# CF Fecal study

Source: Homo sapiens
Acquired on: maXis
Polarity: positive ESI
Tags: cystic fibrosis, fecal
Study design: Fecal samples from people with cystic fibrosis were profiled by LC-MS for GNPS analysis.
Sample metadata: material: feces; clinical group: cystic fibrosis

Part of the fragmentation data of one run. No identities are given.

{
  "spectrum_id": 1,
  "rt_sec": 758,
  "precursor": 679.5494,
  "x": [323.2561,339.2874,357.2933,379.2835,380.1654,380.2862,537.4896,677.4086,677.5368,679.5507],
  "relInt": [175,123,69,268,92,136,146,182,88,1000]
}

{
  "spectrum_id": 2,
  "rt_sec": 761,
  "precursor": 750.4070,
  "x": [693.3471,694.3506,695.3452,696.3522,709.3787,710.3821,711.3764,712.3820,750.3994],
  "relInt": [65,35,24,26,1000,470,438,171,26]
}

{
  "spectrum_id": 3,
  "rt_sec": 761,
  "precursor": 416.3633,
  "x": [107.0505,122.0739,123.0788,137.0592,138.0686,145.1087,149.0953,150.0672,151.0749,152.0810,159.0823,163.0740,163.1133,164.0820,176.0817,177.0890,191.1061,416.3639],
  "relInt": [26,51,33,37,45,29,38,194,754,105,26,50,55,53,42,77,136,1000]
}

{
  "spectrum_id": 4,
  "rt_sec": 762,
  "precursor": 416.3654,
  "x": [107.0522,122.0718,123.0795,137.0590,150.0670,151.0751,152.0790,163.0749,163.1090,164.0868,176.0830,177.0910,191.1064,192.1079,205.1207,416.3641],
  "relInt": [29,45,38,32,172,1000,139,35,34,21,21,37,153,26,34,779]
}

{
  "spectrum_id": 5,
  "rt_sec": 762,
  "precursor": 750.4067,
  "x": [233.1757,339.2924,653.3282,655.3184,693.3438,694.3557,695.3452,695.5439,709.3809,710.3817,711.3785,712.3813,750.4165],
  "relInt": [24,31,26,22,64,37,28,21,1000,485,645,207,29]
}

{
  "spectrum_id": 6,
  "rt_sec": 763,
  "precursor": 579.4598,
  "x": [96.0872,166.0958,167.1707,265.2514,266.2853,281.2446,282.2815,283.2664,296.3310,297.2412,312.3228,379.2767,379.3310,380.2818,579.4583],
  "relInt": [26,25,25,108,68,23,32,84,33,23,31,124,39,34,1000]
}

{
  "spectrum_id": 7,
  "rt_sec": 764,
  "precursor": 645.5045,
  "x": [264.2650,579.4648,607.5213,630.6145,643.4883,643.6029,645.5058],
  "relInt": [157,65,54,117,1000,113,506]
}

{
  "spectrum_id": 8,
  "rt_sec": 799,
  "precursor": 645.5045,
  "x": [157.1259,171.1173,233.1717,273.1859,297.2740,313.2019,351.2313,447.2912,621.4232,643.5173,645.5029],
  "relInt": [67,70,65,40,61,70,53,84,43,87,1000]
}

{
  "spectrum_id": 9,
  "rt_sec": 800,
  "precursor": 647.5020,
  "x": [159.1414,186.1200,215.1427,235.1579,244.1670,273.1933,447.2900,644.9937,645.5043,647.4993],
  "relInt": [45,84,45,40,43,40,48,49,861,1000]
}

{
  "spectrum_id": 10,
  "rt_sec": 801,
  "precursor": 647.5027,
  "x": [91.0556,115.0751,151.1445,175.1308,186.1260,215.1427,233.1786,244.1709,247.1679,264.2707,306.2052,351.2270,514.3729,564.3888,630.6252,632.6453,644.4592,644.5991,644.9285,645.5077,645.6120,647.5028],
  "relInt": [28,34,23,52,38,22,36,25,43,50,23,41,28,31,27,28,28,26,23,520,35,1000]
}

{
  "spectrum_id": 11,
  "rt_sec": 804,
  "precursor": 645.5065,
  "x": [147.1206,186.1240,200.1235,244.1690,265.2478,297.2782,351.2191,641.5116,642.5135,643.4975,645.5071],
  "relInt": [54,43,44,82,41,53,57,47,43,72,1000]
}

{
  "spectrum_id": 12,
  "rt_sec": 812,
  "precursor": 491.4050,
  "x": [242.2830,491.4037],
  "relInt": [211,1000]
}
